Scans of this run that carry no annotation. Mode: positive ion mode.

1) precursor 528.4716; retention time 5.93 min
513.3839=7.8%;512.3890=31.4%;511.3841=100.0%;498.4894=6.7%;
493.3169=6.2%;489.1621=7.0%;428.0925=6.2%;421.7233=6.7%;
372.2267=18.2%;372.1167=6.7%;371.2285=20.6%;365.1308=10.7%;
362.1302=14.5%;357.2070=6.2%;355.2106=6.7%;354.1341=11.0%;
295.2320=6.7%;273.2405=6.7%;265.1609=7.8%;239.1406=6.4%;
229.2157=8.3%;196.0313=7.0%;177.1124=9.9%;163.0769=7.8%;
160.9888=6.2%;135.0803=7.5%;133.0837=8.6%;119.0822=6.7%

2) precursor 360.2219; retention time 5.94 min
164.0789=10.5%;163.0757=100.0%;106.0370=4.0%;105.0335=19.0%

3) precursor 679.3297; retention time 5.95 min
676.3173=2.7%;629.4326=2.8%;599.2602=2.9%;579.3427=2.6%;
501.2428=3.0%;463.0901=2.5%;441.2290=2.4%;369.2419=2.3%;
368.1880=2.4%;367.1444=3.2%;366.1386=15.7%;365.1357=57.8%;
339.1125=7.3%;338.1080=14.8%;337.1042=100.0%;335.2167=3.5%;
335.1830=3.9%;334.2025=2.9%;321.1757=2.7%;297.0456=2.3%;
241.1943=2.4%;233.1080=2.6%;224.0838=2.3%;215.1503=2.8%;
211.1328=2.6%;165.1095=2.4%;135.0803=2.5%;130.0850=2.4%

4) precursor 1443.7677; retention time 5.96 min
1441.6534=38.5%;1441.5656=16.1%;1439.6516=32.2%;1438.6606=25.9%;
1385.5740=42.0%;1384.6019=100.0%;1383.5776=97.7%;1327.5911=15.5%;
1324.5864=50.0%;1323.5768=47.7%;1265.5551=28.7%;1263.5527=62.7%;
1203.4965=23.0%;1143.4966=17.2%;1085.4830=19.0%;1083.4840=16.1%;
1024.4524=18.4%;1023.4597=18.4%;903.3972=17.2%;701.3718=25.3%;
394.2254=14.9%;371.2237=14.4%;315.1608=14.4%;275.1359=21.8%;
211.0982=14.4%;159.1199=17.2%;117.0708=14.9%;105.0681=16.1%

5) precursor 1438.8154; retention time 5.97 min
1384.5951=100.0%;1383.5917=62.9%;1324.5686=47.4%;1323.5476=60.8%;
1264.5519=39.2%;1263.5515=34.0%;963.4465=32.0%;761.3862=41.2%;
707.2886=33.0%;702.3829=30.9%;701.3638=39.2%;641.3464=75.3%;
582.3390=39.2%;581.3207=35.1%;539.3104=38.1%;522.3033=29.9%;
521.3037=40.2%;479.2852=45.3%;461.2691=29.9%;451.2968=33.0%;
335.1681=28.9%;256.1200=29.9%;205.1619=28.9%;205.1022=36.1%;
199.1140=36.1%;187.1046=33.0%;169.0992=42.3%;167.0860=35.1%

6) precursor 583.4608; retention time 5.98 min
581.4254=25.5%;581.3765=31.6%;581.3412=33.7%;578.3358=29.6%;
577.4058=26.5%;575.8828=26.5%;575.3779=51.0%;574.8795=100.0%;
548.8062=32.7%;519.3103=25.5%;506.6777=28.6%;495.2540=38.8%;
418.1947=27.6%;407.2028=32.7%;406.2097=26.5%;401.2199=25.5%;
302.2149=28.6%;288.1552=25.5%;284.1360=25.5%;279.1641=29.6%;
267.1602=38.8%;261.1111=31.6%;233.1897=45.9%;184.0843=23.5%;
159.1224=29.6%;157.1247=24.5%;133.0853=60.2%;111.0742=24.5%

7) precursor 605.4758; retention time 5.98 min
603.3936=16.5%;603.3614=25.1%;597.4006=11.6%;596.8898=16.9%;
543.3121=12.0%;540.3569=9.7%;458.7188=9.7%;423.7511=9.4%;
419.2526=9.7%;407.2067=10.9%;367.2310=9.4%;367.1451=9.7%;
366.1354=43.1%;365.1342=100.0%;359.7141=10.1%;338.1099=19.5%;
337.1055=36.3%;292.2016=11.2%;265.1362=15.4%;262.1107=12.7%;
261.1107=28.8%;205.1206=10.9%;191.1113=12.0%;147.0819=9.0%;
133.0852=12.7%;121.0692=9.7%;107.0481=9.0%;102.0693=10.5%

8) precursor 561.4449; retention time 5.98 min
558.4059=37.5%;555.8445=79.2%;555.3386=84.8%;554.3725=44.5%;
553.3643=61.1%;553.0531=37.5%;552.8661=93.1%;495.8339=33.3%;
484.2518=33.3%;479.1697=34.7%;436.2269=34.7%;419.2375=43.1%;
414.2438=33.3%;407.2133=54.2%;347.0105=36.1%;345.2497=36.1%;
345.2038=50.0%;337.1020=40.3%;277.2167=48.6%;251.1610=48.6%;
250.1694=43.1%;233.1891=100.0%;195.1054=33.3%;151.1120=37.5%;
148.0819=36.1%;146.0973=33.3%;133.0859=73.6%;121.0659=57.0%

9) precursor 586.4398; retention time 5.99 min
584.8951=32.0%;584.4682=12.5%;584.3928=33.0%;583.8926=100.0%;
583.3896=79.0%;575.8970=13.0%;574.8699=15.0%;572.9711=12.5%;
567.8993=14.0%;539.2805=14.0%;455.8021=13.5%;398.2742=13.0%;
337.1067=20.0%;271.1563=15.0%;234.1981=23.0%;233.1931=19.0%;
197.9905=12.5%;177.1116=22.5%;163.1175=14.5%;155.1000=13.0%;
149.0974=13.5%;147.0810=13.0%;143.1073=12.0%;133.0842=12.0%;
124.0806=12.0%;121.0976=14.5%;121.0629=12.5%;115.0785=12.0%

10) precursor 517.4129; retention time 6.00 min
513.8775=8.1%;511.8294=36.2%;511.3156=41.3%;510.3411=9.6%;
509.8437=11.1%;509.3411=31.7%;508.8354=100.0%;498.4850=9.3%;
456.2521=7.8%;455.7563=14.1%;455.2401=7.8%;452.7784=20.1%;
451.2234=9.3%;431.2495=8.1%;407.1991=8.1%;368.2491=7.8%;
362.1279=8.4%;345.7449=8.7%;287.7031=8.4%;262.1218=9.0%;
233.1882=30.8%;209.1566=8.7%;189.1170=8.1%;177.1154=11.4%;
147.0782=13.2%;133.0844=14.4%;121.0627=11.7%;103.0217=10.5%

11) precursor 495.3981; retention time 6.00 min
490.3081=24.5%;489.8044=63.9%;489.3035=65.8%;488.3281=18.1%;
487.8305=23.2%;487.3280=89.1%;486.8238=100.0%;477.3326=25.2%;
443.3421=18.1%;433.2408=83.3%;431.2643=26.5%;430.7581=37.4%;
399.1714=17.4%;336.0826=17.4%;303.0658=18.7%;295.0817=17.4%;
261.1130=21.3%;233.1936=23.9%;209.1141=20.0%;179.1726=18.1%;
177.1129=36.1%;165.0957=35.5%;149.0959=23.9%;147.0780=18.7%;
143.1063=20.7%;133.0847=41.3%;121.0645=45.8%;118.0775=25.2%

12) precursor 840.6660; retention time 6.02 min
824.5676=40.0%;824.5270=44.4%;823.5359=28.9%;475.2260=27.8%;
465.7766=31.1%;453.2799=27.8%;395.2643=30.0%;337.0968=27.8%;
325.1703=27.8%;283.1315=26.7%;277.2168=48.9%;275.2352=26.7%;
266.1766=27.8%;265.1603=26.7%;260.2252=37.8%;234.1892=78.9%;
233.1890=100.0%;232.1436=26.7%;219.1261=26.7%;191.1067=55.6%;
147.0834=42.2%;140.0826=26.7%;121.0653=27.8%;119.0497=31.1%;
118.0731=51.1%;115.0539=26.7%;113.0633=27.8%;107.0852=30.0%

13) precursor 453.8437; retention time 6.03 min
451.8072=26.3%;451.3080=46.4%;446.2885=37.4%;445.7718=60.6%;
445.2743=71.7%;443.3009=35.3%;442.7900=100.0%;437.3391=32.3%;
432.2577=31.3%;431.2662=26.3%;421.2951=56.6%;396.2373=27.3%;
390.7353=27.3%;389.2198=52.5%;386.7445=36.4%;349.2551=26.3%;
309.2271=27.3%;277.2221=28.3%;255.2393=26.3%;233.0807=26.3%;
213.1600=25.3%;199.1280=26.3%;165.0915=40.4%;151.1096=24.2%;
133.0891=24.2%;131.0688=26.3%;127.0796=28.3%;109.1069=26.3%

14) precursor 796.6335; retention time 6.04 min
794.5269=90.9%;793.5259=45.5%;780.5122=50.9%;779.5181=100.0%;
779.5007=96.4%;680.3384=45.5%;668.8326=52.7%;656.3906=47.3%;
619.7007=45.5%;581.2631=45.5%;499.6087=47.3%;467.7138=49.1%;
355.2161=43.6%;353.2198=43.6%;313.2011=43.6%;311.1787=43.6%;
309.1780=43.6%;233.1934=70.9%;195.1248=43.6%;177.1292=47.3%;
170.1082=52.7%;165.0923=70.9%;163.0794=47.3%;149.0974=47.3%;
133.0932=49.1%;109.0998=47.3%;105.0334=45.5%;95.0550=49.1%

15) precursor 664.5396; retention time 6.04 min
649.4456=26.2%;648.4377=65.4%;647.4332=87.7%;527.1459=29.2%;
515.2576=20.0%;493.2444=20.8%;438.2059=24.6%;427.1148=25.4%;
368.1537=19.2%;367.1405=24.6%;366.1364=19.2%;365.1362=100.0%;
362.1354=46.2%;321.2028=28.5%;309.1857=31.5%;304.1745=19.2%;
277.2190=35.4%;266.1311=19.2%;243.1187=23.1%;234.1988=20.0%;
233.1922=21.5%;221.1380=27.7%;163.0755=35.4%;149.0974=30.0%;
147.0784=44.6%;135.0811=30.0%;133.9940=19.2%;105.0305=46.2%

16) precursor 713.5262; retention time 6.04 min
711.2862=5.1%;710.5010=14.0%;709.4954=13.0%;591.2623=4.9%;
581.6563=5.4%;544.7057=4.9%;540.2783=4.6%;540.2459=4.6%;
477.3999=4.6%;464.2587=6.5%;463.2618=6.5%;427.1027=5.3%;
375.2058=6.8%;369.1462=10.2%;368.1425=31.9%;367.1399=75.8%;
366.1397=100.0%;365.1343=53.0%;363.2563=4.4%;337.2058=6.3%;
336.3232=6.0%;331.1834=4.9%;287.1485=6.0%;239.1482=5.1%;
199.0922=6.5%;194.1263=4.6%;163.0820=4.6%;142.0561=7.4%

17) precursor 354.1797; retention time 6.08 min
348.1001=16.4%;331.3062=15.8%;331.1904=14.5%;303.0607=12.5%;
293.1160=24.3%;292.9848=14.5%;286.0662=17.1%;281.1041=22.4%;
267.0562=15.1%;261.1752=12.5%;245.0850=13.2%;244.0837=12.5%;
237.1138=14.5%;223.0639=13.2%;183.0443=12.5%;173.0145=27.0%;
164.0778=37.5%;163.0751=59.9%;150.0603=12.5%;149.1300=15.1%;
147.1180=13.2%;114.0951=13.8%;106.0363=14.5%;105.0331=100.0%

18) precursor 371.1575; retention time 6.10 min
369.3465=11.4%;369.1419=11.1%;369.1118=20.2%;368.1766=7.7%;
335.2703=5.8%;330.0338=5.8%;311.0829=6.6%;310.3064=5.8%;
308.1092=8.2%;298.9917=5.8%;295.0529=12.7%;283.2619=6.1%;
253.0122=9.8%;235.0041=7.7%;223.9945=6.1%;210.9883=6.6%;
188.9858=6.1%;182.9718=6.6%;165.0787=7.2%;164.0779=8.2%;
163.0758=100.0%;148.9858=6.1%;136.9865=7.4%;132.1020=5.8%;
125.0926=6.6%;115.0380=6.4%;106.0379=6.9%;105.0332=97.4%

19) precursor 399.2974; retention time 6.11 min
399.2996=3.6%;381.2780=2.9%;355.0871=2.6%;321.2043=2.8%;
301.1598=6.2%;300.1660=10.7%;299.1609=100.0%;273.8840=3.0%;
255.1360=4.2%;244.1119=3.5%;244.0218=2.6%;243.1014=4.8%;
238.2206=3.0%;231.1722=2.7%;226.0914=2.6%;225.0892=4.0%;
209.1642=2.6%;200.0805=7.7%;199.0733=79.6%;181.9057=2.9%;
181.0673=2.9%;163.0749=11.0%;151.0217=2.8%;143.0100=7.0%;
125.0009=10.0%;101.0959=4.2%;98.9848=4.7%;89.0955=2.8%

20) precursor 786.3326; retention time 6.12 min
751.4991=8.1%;617.3486=8.4%;605.3077=8.7%;551.7915=7.5%;
493.3004=10.2%;464.1119=11.5%;463.7278=8.1%;462.1036=76.7%;
452.8737=8.4%;451.7658=7.8%;445.0990=14.0%;444.0954=100.0%;
443.2373=7.5%;443.0746=11.5%;435.0775=7.8%;419.2283=7.5%;
399.2562=7.5%;386.4357=8.7%;313.0359=7.8%;312.1781=8.4%;
291.1948=7.5%;253.1313=8.4%;253.0237=8.7%;247.1283=7.8%;
197.0141=10.9%;178.9992=17.7%;163.0760=19.3%;105.0343=9.6%

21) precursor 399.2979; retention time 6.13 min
300.1652=12.3%;299.1623=100.0%;243.1001=3.6%;225.0888=2.4%;
200.0762=6.5%;199.0733=87.4%;143.0110=5.2%;101.0962=4.0%;
98.9841=2.7%

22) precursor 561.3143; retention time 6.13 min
504.1425=4.3%;503.1396=10.2%;399.1092=4.3%;394.2054=2.7%;
392.1810=3.1%;391.6797=5.0%;391.2417=3.5%;391.1801=14.4%;
390.6781=40.5%;390.1750=100.0%;390.1183=3.1%;381.1031=6.3%;
363.1298=5.5%;362.1261=35.9%;356.1210=6.8%;355.1168=27.4%;
341.0969=3.1%;339.1074=2.8%;338.1135=4.4%;337.1095=38.1%;
335.0952=3.1%;299.0559=8.8%;281.0441=11.7%;237.0148=3.5%;
180.9565=4.3%;163.0749=5.8%;162.9468=3.7%;105.0320=7.8%

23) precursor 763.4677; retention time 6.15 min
423.2395=2.4%;422.2360=23.4%;421.2317=100.0%;365.1346=11.7%;
321.1442=4.4%;221.0551=3.9%;146.9809=4.9%

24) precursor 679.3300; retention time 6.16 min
367.1406=5.0%;366.1389=24.0%;365.1352=100.0%;339.1119=3.9%;
338.1086=10.8%;337.1988=2.3%;337.1046=38.9%

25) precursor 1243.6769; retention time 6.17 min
1239.5907=54.8%;1184.5095=29.8%;1183.4983=71.8%;1124.5051=33.1%;
1123.4893=100.0%;1063.4747=54.8%;1004.4542=29.0%;1003.4564=56.4%;
944.4323=51.6%;943.4198=45.2%;883.4062=28.2%;824.4128=41.9%;
704.3492=29.0%;703.3348=35.5%;681.3596=28.2%;643.3279=32.2%;
622.3456=34.7%;562.3201=37.9%;561.3189=45.9%;399.2732=39.5%;
285.1554=29.0%;275.1794=32.2%;249.1623=50.0%;247.1489=33.9%;
221.1334=47.6%;129.0679=33.9%;117.0698=33.1%;105.0699=32.2%

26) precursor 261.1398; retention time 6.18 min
245.2179=75.9%;236.0830=86.2%;227.1586=58.6%;218.1028=89.7%;
209.1668=69.0%;207.1417=69.0%;207.0299=79.3%;149.1317=75.9%;
141.1246=69.0%;125.0635=82.8%;123.1189=100.0%;121.0297=72.4%;
119.0886=69.0%;98.0715=82.8%;92.0625=69.0%

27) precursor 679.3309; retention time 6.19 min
677.4091=4.5%;676.4160=2.3%;676.2753=2.3%;638.3702=2.4%;
439.2592=2.3%;430.2381=2.4%;386.8536=2.9%;367.1355=8.1%;
366.2635=2.3%;366.1394=24.3%;365.1352=100.0%;349.1655=2.6%;
346.1514=2.3%;338.1102=8.5%;338.0499=2.3%;337.1038=58.7%;
285.1723=2.5%;267.1861=2.3%;238.1835=2.3%;233.1320=2.4%;
225.1593=2.2%;167.1080=2.9%;163.1097=2.2%;159.1298=2.6%;
143.0776=4.7%;116.0767=2.4%;113.8531=2.2%;105.0341=2.9%

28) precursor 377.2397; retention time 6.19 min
374.3602=7.6%;359.2954=4.1%;349.1841=4.4%;341.1974=4.4%;
338.3446=4.1%;337.1006=13.1%;335.7434=5.7%;329.1996=5.7%;
325.2611=4.4%;298.2412=25.3%;297.2388=100.0%;263.0809=4.8%;
253.1404=5.0%;226.0343=4.1%;213.1220=4.6%;211.1383=4.4%;
195.1052=4.6%;193.0555=4.4%;183.1358=5.2%;155.1048=5.0%;
151.8338=4.1%;133.0267=4.4%;129.0528=4.4%

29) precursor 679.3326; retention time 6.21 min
677.4335=3.1%;676.7728=4.3%;473.5323=2.1%;367.1407=3.2%;
366.1386=21.3%;365.2636=2.9%;365.1354=100.0%;339.1060=2.4%;
338.1072=8.1%;337.2016=3.6%;337.1036=34.4%;319.2006=2.1%;
231.1780=2.7%

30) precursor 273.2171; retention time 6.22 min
271.2478=16.0%;271.2249=13.9%;256.1772=17.4%;255.1746=59.0%;
255.0834=16.0%;246.2349=13.9%;245.0725=13.9%;225.1295=37.5%;
210.1013=38.9%;203.1235=16.0%;197.1306=100.0%;197.0542=15.3%;
196.0869=13.9%;186.1076=18.1%;185.1270=16.7%;183.1199=16.0%;
169.1045=14.6%;168.0938=14.6%;158.9607=20.1%;153.0711=13.9%;
152.0593=13.9%;145.0728=14.6%;142.0750=33.3%;141.0915=16.0%;
141.0684=16.7%;128.0661=14.6%;123.1211=16.0%;121.1005=19.4%

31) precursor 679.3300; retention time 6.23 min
677.5145=3.0%;663.6949=2.1%;541.7115=2.1%;505.3267=2.6%;
502.1983=2.2%;405.4764=2.7%;367.1425=5.2%;366.1385=31.5%;
365.2608=3.0%;365.2179=2.2%;365.1357=100.0%;343.2279=2.1%;
341.2159=2.1%;339.1086=2.3%;338.1086=7.8%;337.1056=31.8%;
263.0713=2.1%;210.2062=2.1%;199.1419=2.1%;179.2178=2.2%;
177.1165=3.0%;171.0898=2.1%;167.1209=2.1%;164.0773=3.8%;
160.1019=2.4%;135.1241=2.2%;134.0837=2.2%;133.1024=2.1%

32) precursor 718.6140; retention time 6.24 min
702.5072=49.7%;701.5004=100.0%;569.4210=18.6%;547.3387=14.9%;
529.4306=14.9%;444.0856=16.1%;415.2507=20.5%;399.2269=14.3%;
397.2498=20.5%;373.3487=14.3%;367.2689=15.5%;365.1401=25.5%;
349.8533=15.5%;329.1636=14.3%;309.1954=18.0%;289.1907=15.5%;
287.2509=24.2%;259.1708=15.5%;252.1419=14.9%;249.1671=18.0%;
236.0098=16.8%;221.1371=16.1%;178.1201=15.5%;177.1158=21.1%;
175.1131=16.1%;175.0894=14.3%;160.0567=16.8%;133.0834=21.7%

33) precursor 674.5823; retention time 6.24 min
671.4213=14.1%;659.4893=10.4%;657.4755=36.9%;643.3637=10.4%;
613.2698=10.8%;605.7573=11.6%;585.8065=10.4%;524.2781=10.0%;
493.2040=23.7%;485.2166=12.4%;463.2137=10.4%;384.2107=12.0%;
365.7159=10.0%;365.1359=100.0%;354.2256=12.0%;343.1597=11.6%;
338.1048=10.4%;337.1046=28.9%;287.2621=12.0%;236.1320=10.8%;
200.2124=10.0%;178.9969=11.2%;177.1073=13.3%;173.1349=11.6%;
169.1008=10.4%;143.0886=10.0%;133.0881=10.4%;117.0663=17.3%

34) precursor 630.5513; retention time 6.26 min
615.4663=15.4%;614.4495=44.3%;613.4521=100.0%;516.3187=12.2%;
482.4132=12.7%;463.3622=14.0%;460.2839=16.7%;459.2894=21.7%;
444.7187=15.4%;442.3611=13.1%;437.4901=11.8%;401.2118=12.2%;
391.1794=13.1%;365.1332=14.0%;337.1028=23.1%;319.2187=15.8%;
315.1923=20.4%;291.1499=11.8%;287.2532=27.1%;267.1895=10.9%;
265.1609=14.9%;243.2321=23.1%;223.0639=10.9%;221.1372=10.9%;
213.1279=10.9%;177.1116=25.3%;133.0867=19.9%;118.0753=11.8%

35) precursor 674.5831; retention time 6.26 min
671.4200=13.4%;658.4819=13.9%;657.4730=36.3%;641.4186=13.9%;
533.7537=11.4%;503.3333=19.4%;503.3022=15.9%;493.2073=11.9%;
485.7180=11.4%;485.2269=21.4%;433.2607=10.9%;365.1365=100.0%;
337.1032=27.4%;290.8481=11.9%;278.9415=12.9%;263.1068=14.9%;
257.2538=10.9%;243.2314=13.9%;221.1431=10.9%;199.2093=10.9%;
187.1480=11.4%;185.0973=11.9%;179.0049=12.4%;163.0775=23.9%;
149.0601=18.4%;139.1452=12.9%;117.0965=10.9%;117.0664=16.4%

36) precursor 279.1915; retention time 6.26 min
277.1698=5.2%;275.1488=7.3%;273.1407=7.7%;263.2396=8.0%;
257.1504=5.0%;253.0741=5.2%;247.1813=7.0%;245.2262=11.6%;
239.1370=4.8%;225.1445=4.5%;224.1045=5.5%;199.0634=6.4%;
193.1604=5.2%;190.0889=5.0%;179.0083=5.7%;167.0306=4.5%;
166.0867=4.8%;151.0272=5.0%;150.0244=12.7%;149.0232=100.0%;
144.8454=5.5%;133.1016=5.5%;131.1552=4.8%;123.0814=4.5%;
121.0339=17.5%;114.0922=5.5%;111.1202=4.8%;109.1021=10.9%

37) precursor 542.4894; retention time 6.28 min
540.3427=7.5%;527.4005=7.9%;526.3988=36.6%;525.3979=100.0%;
481.3829=9.4%;463.2933=6.2%;390.1457=5.8%;372.2215=6.4%;
371.2254=16.1%;327.2027=8.8%;309.1888=8.1%;294.2079=7.9%;
287.2540=16.9%;267.1541=7.3%;265.1621=13.1%;262.1115=10.7%;
261.1096=49.9%;244.2367=6.0%;243.2313=22.7%;221.1378=10.7%;
199.2063=9.2%;177.1122=15.6%;167.1184=6.0%;164.0813=7.3%;
153.9851=5.8%;151.1095=9.4%;133.0846=39.0%;113.0611=8.8%

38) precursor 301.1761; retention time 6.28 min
298.0674=84.0%;297.0865=96.0%;286.1739=88.0%;267.0627=80.0%;
265.2609=100.0%;248.2421=92.0%;243.0721=84.0%;217.0734=96.0%;
217.0470=88.0%;205.2002=96.0%;145.0010=92.0%;139.1053=96.0%;
135.1172=76.0%;113.0611=76.0%;111.1181=96.0%

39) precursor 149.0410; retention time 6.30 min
132.0036=14.3%;121.0297=81.5%;105.0343=100.0%;93.0303=13.1%

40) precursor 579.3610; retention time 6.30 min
571.9002=6.5%;563.3591=6.7%;513.7509=6.7%;502.3631=6.7%;
476.2489=5.9%;352.1628=6.7%;347.2065=5.9%;338.1102=10.1%;
319.1368=6.2%;302.1442=20.2%;301.1401=100.0%;299.1737=6.2%;
298.2149=6.5%;284.1559=6.2%;283.1680=7.0%;281.1540=5.9%;
267.1520=11.5%;262.1125=6.2%;250.1598=5.6%;237.8123=5.6%;
228.1227=5.9%;184.1219=6.7%;173.1348=6.2%;171.1212=6.7%;
164.0889=7.6%;143.1085=8.1%;108.0687=6.2%;105.0353=11.8%

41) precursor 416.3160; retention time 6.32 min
414.4339=6.0%;414.2072=8.0%;414.0494=6.0%;413.2770=5.8%;
381.1574=5.8%;380.2574=6.0%;337.3127=6.6%;336.3120=10.7%;
320.2884=22.8%;319.2848=100.0%;302.2771=6.3%;283.2652=5.8%;
282.2855=6.0%;236.1657=6.3%;211.1327=7.1%;198.9961=7.4%;
169.1966=6.6%;152.0988=9.6%;151.0964=34.4%;149.0950=6.3%;
147.1204=6.0%;137.1005=6.9%;134.0930=6.3%;133.0898=6.0%;
125.0191=6.3%;115.1126=7.4%;114.1376=6.6%;97.0660=9.6%

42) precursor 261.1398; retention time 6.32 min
253.1185=66.7%;252.2240=66.7%;230.1031=100.0%;227.1644=66.7%;
223.1085=90.0%;209.1466=66.7%;165.1298=66.7%;149.1362=70.0%;
123.0770=90.0%

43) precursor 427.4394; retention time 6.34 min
425.3055=3.5%;384.1600=3.3%;355.2629=3.9%;344.2823=3.8%;
335.2592=3.5%;329.1889=3.5%;325.3289=23.8%;324.3250=100.0%;
314.7617=3.9%;307.9764=3.3%;297.0830=3.5%;293.2129=4.4%;
292.2025=4.7%;271.1267=3.9%;258.0932=3.3%;253.0868=3.8%;
227.9726=3.5%;221.1496=3.3%;210.1140=4.1%;205.1974=3.5%;
202.0283=3.6%;178.8772=3.8%;178.1122=3.8%;135.1149=3.3%;
133.0988=3.6%;129.0212=3.2%;124.0805=3.6%;95.0898=3.3%

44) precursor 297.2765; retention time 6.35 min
280.2337=12.1%;279.2320=72.0%;278.1948=10.4%;277.2127=12.5%;
265.2204=9.0%;261.2223=27.3%;257.2478=13.5%;251.2334=21.4%;
233.2281=12.8%;209.1568=17.7%;173.1347=12.1%;170.1626=9.0%;
170.1262=18.7%;169.1217=100.0%;165.1258=10.4%;163.1454=12.5%;
155.1424=11.1%;149.1342=9.7%;145.1057=12.1%;139.1082=22.5%;
135.1163=24.2%;127.1123=14.9%;124.1176=8.6%;123.1155=11.8%;
109.1027=14.9%;105.0351=11.8%;95.0830=12.5%;91.0599=9.3%

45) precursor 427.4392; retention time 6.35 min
425.2462=10.1%;424.7216=9.7%;424.3119=7.9%;410.3719=7.5%;
409.3333=8.2%;394.2844=9.7%;371.0741=7.1%;363.2979=8.2%;
325.3320=30.7%;324.3258=100.0%;323.2277=7.5%;322.2276=7.9%;
314.3140=7.9%;313.0955=8.2%;304.2264=7.5%;302.1043=8.2%;
297.1448=9.0%;255.1820=8.2%;233.1230=7.9%;213.1316=7.1%;
210.0507=9.4%;207.0587=7.1%;206.0956=7.5%;200.1618=7.1%;
177.1133=8.6%;133.0910=8.6%;131.0482=7.5%;104.0616=9.0%

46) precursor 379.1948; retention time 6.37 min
377.2625=36.4%;376.7182=30.3%;364.2537=30.3%;363.3075=69.7%;
359.1940=30.3%;357.1695=34.9%;344.1202=31.8%;339.1590=37.9%;
338.1178=33.3%;311.1320=33.3%;287.2245=40.9%;271.2415=37.9%;
255.0900=37.9%;250.1663=31.8%;246.1696=34.9%;227.1689=28.8%;
196.1324=30.3%;195.1203=100.0%;193.1551=28.8%;184.8026=34.9%;
177.1133=33.3%;161.1327=34.9%;155.1050=28.8%;154.1531=34.9%;
138.0544=33.3%;121.0648=37.9%;111.1182=44.0%;105.0334=30.3%

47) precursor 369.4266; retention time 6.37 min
367.2622=24.5%;367.1388=79.3%;353.3133=35.9%;330.6590=35.9%;
325.3320=69.9%;324.3235=100.0%;317.1901=35.9%;287.1571=35.9%;
279.1974=37.8%;268.2686=39.6%;259.2510=41.5%;259.1710=35.9%;
227.1270=39.6%;221.1498=43.4%;210.0623=54.7%;189.1116=47.2%;
183.0983=37.8%;146.0997=35.9%;145.0658=43.4%;139.0397=51.0%;
133.1025=37.8%;107.0913=43.4%;105.0701=35.9%;79.1111=43.4%

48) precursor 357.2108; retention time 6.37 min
355.2194=4.8%;355.1170=5.3%;339.3017=5.6%;338.3402=5.8%;
338.3026=5.1%;335.1793=5.3%;324.3253=5.6%;321.2790=5.1%;
319.2330=4.8%;317.1724=5.8%;313.2117=5.3%;309.2096=5.3%;
269.1889=5.8%;265.0489=5.3%;263.0780=5.8%;233.0746=5.1%;
191.0552=4.8%;183.1709=5.6%;178.0911=7.9%;177.0897=31.5%;
167.1442=5.1%;164.0844=5.8%;163.0751=100.0%;149.0635=6.3%;
119.0865=5.8%;119.0493=16.7%;105.0335=30.0%;91.0516=6.1%

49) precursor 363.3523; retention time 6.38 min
361.2315=28.2%;349.2699=27.1%;329.1602=25.9%;319.2295=23.5%;
316.7440=29.4%;303.1836=30.6%;267.2343=23.5%;266.1376=31.8%;
257.2462=18.8%;250.1034=24.7%;249.1453=30.6%;244.0994=22.4%;
243.1436=27.1%;222.0259=25.9%;213.0961=24.7%;212.9307=24.7%;
195.1225=17.7%;177.1073=24.7%;169.2006=21.2%;167.0825=22.4%;
165.0777=25.9%;164.0810=60.0%;163.0746=100.0%;161.0242=22.4%;
151.0948=24.7%;133.0819=28.2%;111.1161=23.5%;105.0318=76.5%

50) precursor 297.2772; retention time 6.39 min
295.1876=7.5%;280.2421=6.0%;279.2289=27.3%;275.2597=5.8%;
261.2197=11.7%;258.2538=5.7%;252.2405=12.0%;251.2360=68.5%;
184.1413=12.4%;183.1378=100.0%;179.1444=5.2%;169.1582=29.7%;
166.1098=4.2%;158.1582=5.5%;153.1275=9.4%;149.1351=6.6%;
142.1269=4.9%;141.1279=6.9%;137.1335=13.5%;135.1178=9.7%;
123.1190=9.0%;121.1007=9.3%;109.1002=5.4%;109.0612=5.4%;
101.0414=4.6%;99.0467=4.6%;98.0598=4.0%;97.0994=3.9%

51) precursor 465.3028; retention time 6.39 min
463.3038=14.7%;462.8331=3.3%;437.2657=3.6%;426.2556=3.4%;
416.0709=3.7%;387.2959=7.3%;387.2235=3.9%;386.2953=22.2%;
385.2917=100.0%;384.4720=3.6%;320.2249=4.4%;317.1971=3.4%;
314.8007=4.7%;295.2170=3.9%;283.1707=9.0%;282.1720=3.6%;
282.1487=4.5%;231.1268=3.6%;199.1280=3.3%;197.0599=3.7%;
173.1297=3.4%;155.0975=3.1%;143.0849=3.3%;135.1149=3.1%;
133.0863=3.4%;125.0979=3.4%;105.0742=3.1%;100.9935=3.1%

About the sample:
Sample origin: Homo sapiens
Mass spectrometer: maXis
Material: skin swab
Dataset: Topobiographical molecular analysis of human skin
